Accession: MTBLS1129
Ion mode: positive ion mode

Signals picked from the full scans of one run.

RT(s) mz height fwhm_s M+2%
60 300.005 5.8e3 4 -
60 470.187 5.2e3 2 -
60 200.076 4.9e3 4 -
60 268.020 3.6e3 3 -
60 364.139 3.5e3 3 -
60 359.041 2.9e3 4 -
60 286.026 2.7e3 3 -
61 234.065 6.7e3 4 -
61 399.109 5.3e3 3 -
61 275.090 5.0e3 3 -
61 232.029 3.3e3 3 -
61 198.941 1.3e4 2 -
61 77.039 1.3e4 1 -
61 280.100 1.1e4 2 -
61 88.023 1.1e4 2 -
61 220.876 8.5e3 2 -
61 91.054 8.1e3 2 -
61 432.552 3.6e3 2 -
61 463.195 2.7e3 2 -
62 170.066 1.3e4 7 -
62 136.062 7.4e3 5 -
62 193.069 5.5e3 6 -
62 310.059 3.5e3 10 -
62 651.106 9.2e3 5 -
62 635.136 3.9e3 5 26
63 484.117 1.7e4 4 11
63 327.056 9.0e3 6 -
63 337.042 6.6e3 5 -
63 355.074 6.0e3 4 -
63 298.570 5.3e3 5 -
63 275.569 3.8e3 4 -
63 292.049 3.6e3 9 -
63 217.707 3.6e3 5 -
63 334.041 3.5e3 3 -
63 353.016 3.1e3 5 -
63 319.066 2.7e3 3 -
63 345.032 2.2e4 4 -
63 130.049 6.1e3 6 -
63 538.125 3.7e3 5 12
63 318.069 7.5e3 4 -
64 261.057 3.9e3 7 -
64 167.549 3.0e3 16 -
64 239.969 3.1e3 7 -
65 241.156 3.3e3 8 -
65 145.001 3.2e3 26 -
65 185.023 4.6e3 18 -
66 189.007 4.1e3 3 -
66 129.979 2.8e3 4 -
67 218.977 3.6e3 5 -
68 271.154 2.8e3 9 -
69 139.987 4.2e3 42 -
69 272.933 3.8e3 8 -
69 273.955 1.3e4 17 -
70 130.016 2.9e3 4 -
71 236.070 2.2e4 11 -
71 175.048 3.1e3 4 -
72 195.963 4.7e3 48 -
73 239.966 3.8e3 4 -
73 241.979 2.8e3 3 -
73 316.052 5.2e3 77 -
73 185.560 2.9e3 25 -
74 185.115 4.7e3 6 -
74 167.549 3.2e3 31 -
74 153.065 3.1e3 4 -
75 158.961 6.0e3 26 -
75 136.062 1.4e4 5 -
75 290.086 7.8e3 5 -
75 231.907 4.4e3 16 -
76 129.980 3.5e3 14 -
77 348.069 8.2e3 6 -
77 325.919 2.8e3 24 -
79 145.000 3.0e3 3 -
79 218.151 1.0e4 25 -
79 236.999 3.0e3 1 -
80 159.968 8.3e3 76 -
80 111.010 3.6e3 71 -
80 126.989 3.6e3 49 -
81 255.945 7.5e3 30 -
81 239.969 3.6e3 4 -
81 236.999 3.2e3 4 -
82 272.933 4.5e3 16 -
82 187.055 4.0e3 30 -
83 185.116 4.7e3 4 -
83 232.927 5.2e3 35 -
83 239.966 3.2e3 3 -
84 146.976 2.9e3 14 -
85 257.979 5.5e3 16 -
85 145.001 3.2e3 17 -
85 257.975 5.1e3 3 -
85 241.983 2.9e3 3 -
88 322.055 3.2e3 8 -
88 159.027 1.3e4 8 -
88 306.081 1.0e4 6 -
88 483.001 3.2e3 5 -
88 239.969 3.0e3 5 -
88 337.061 2.7e3 6 -
88 284.099 7.4e3 6 -
88 574.161 5.2e3 4 -
89 229.155 5.5e3 7 -
89 269.086 5.1e3 6 -
